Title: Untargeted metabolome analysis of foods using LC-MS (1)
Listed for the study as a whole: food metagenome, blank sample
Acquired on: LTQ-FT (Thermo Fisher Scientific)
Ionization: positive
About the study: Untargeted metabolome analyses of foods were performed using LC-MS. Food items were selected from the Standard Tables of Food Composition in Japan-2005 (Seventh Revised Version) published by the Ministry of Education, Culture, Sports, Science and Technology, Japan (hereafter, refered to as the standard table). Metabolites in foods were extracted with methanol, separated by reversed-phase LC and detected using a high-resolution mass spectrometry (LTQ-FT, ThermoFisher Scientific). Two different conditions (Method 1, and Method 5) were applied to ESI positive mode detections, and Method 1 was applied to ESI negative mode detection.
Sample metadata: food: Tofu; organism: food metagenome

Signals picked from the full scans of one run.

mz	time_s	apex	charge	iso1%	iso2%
562.950	3848	3.8e4	-	-	-
612.643	3848	3.7e4	-	-	-
750.201	3848	3.6e4	-	-	-
967.418	3848	3.4e4	-	-	-
1120.602	3848	3.3e4	-	-	-
789.254	3848	3.2e4	-	-	-
517.714	3848	3.2e4	-	-	-
1124.107	3848	3.0e4	-	-	-
748.639	3848	2.9e4	-	-	-
747.083	3848	2.8e4	-	-	-
561.193	3848	2.7e4	-	-	-
560.318	3848	2.6e4	-	-	-
394.636	3848	2.5e4	-	-	-
1122.352	3848	2.3e4	-	-	-
797.473	3851	5.2e4	1	39	-
191.912	3851	5.0e4	-	-	-
690.589	3851	4.3e4	-	-	-
613.855	3851	4.0e4	-	-	-
962.239	3851	4.0e4	-	-	-
614.739	3851	3.9e4	-	-	-
964.822	3851	3.8e4	-	-	-
562.070	3851	3.1e4	-	-	-
548.253	3851	2.9e4	2	56	-
519.210	3851	2.7e4	-	-	-
552.472	3851	2.6e4	-	-	-
192.113	3851	2.2e4	-	-	-
635.418	3851	2.2e4	1	35	-
847.066	3851	2.1e4	-	-	-
613.863	3853	3.9e4	-	-	-
978.500	3853	3.8e4	2	112	-
519.753	3853	3.3e4	2	62	-
981.510	3853	3.1e4	1	50	-
424.990	3853	2.4e4	-	-	-
552.479	3853	2.4e4	-	-	-
1013.541	3854	2.6e4	1	50	-
986.488	3856	5.9e4	2	93	-
527.739	3856	3.4e4	2	56	-
1012.442	3859	4.4e4	1	56	20
549.253	3861	4.4e4	2	46	-
1085.556	3885	9.9e4	1	58	16
1071.541	3885	6.0e4	1	56	-
1045.526	3889	2.6e4	-	-	-
1031.511	3891	2.2e4	1	43	17
899.466	3893	7.7e4	1	46	12
957.509	3893	6.1e4	1	49	-
1361.608	3895	3.0e4	1	66	32
1045.562	3902	8.5e4	1	52	18
955.495	3902	6.9e4	1	53	-
687.324	3904	6.1e4	2	62	-
913.521	3904	5.8e4	1	45	16
1057.503	3904	5.4e4	1	59	16
690.581	3906	2.7e4	-	-	-
613.850	3906	2.5e4	-	-	-
617.299	3908	5.8e4	1	32	-
1057.455	3908	3.0e4	1	58	-
423.363	3910	6.2e4	1	28	-
783.485	3910	2.7e4	-	-	-
1381.064	3914	2.3e4	-	-	-
605.444	3916	9.4e4	1	45	10
519.742	3916	4.9e4	2	55	-
767.499	3916	3.7e4	1	55	-
1043.461	3916	3.1e4	1	45	24
581.386	3916	2.6e4	1	31	-
394.607	3916	2.1e4	-	-	-
441.374	3917	9.0e4	1	32	-
929.471	3917	6.0e4	1	64	19
929.428	3917	3.9e4	1	40	-
459.385	3917	2.6e4	-	-	-
500.412	3917	2.5e4	-	-	-
763.467	3919	4.3e4	1	52	-
963.010	3921	6.8e4	2	60	-
511.756	3923	4.3e4	-	-	-
970.999	3927	7.6e4	2	68	-
962.508	3927	6.1e4	-	-	-
316.286	3927	3.3e4	-	-	-
952.432	3927	2.7e4	-	-	-
934.785	3929	3.0e4	-	-	-
1104.854	3931	2.6e4	-	-	-
943.905	3931	2.5e4	-	-	-
690.545	3933	8.6e4	-	-	-
613.820	3933	7.8e4	-	-	-
789.192	3933	6.1e4	-	-	-
552.439	3933	5.1e4	-	-	-
947.500	3933	4.6e4	-	-	-
424.957	3933	4.3e4	-	-	-
394.602	3933	4.0e4	-	-	-
920.721	3933	3.3e4	-	-	-
460.371	3933	3.1e4	-	-	-
502.218	3933	2.5e4	-	-	-
943.949	3933	2.4e4	3	102	-
690.527	3934	6.2e4	-	-	-
613.799	3934	5.9e4	-	-	-
943.670	3934	5.2e4	1	55	-
961.403	3934	3.7e4	-	-	-
943.775	3934	3.7e4	2	78	-
961.344	3934	3.5e4	-	-	-
943.895	3934	3.1e4	-	-	-
943.818	3934	2.7e4	2	106	-
943.134	3934	2.5e4	1	85	55
944.730	3934	2.2e4	-	-	-
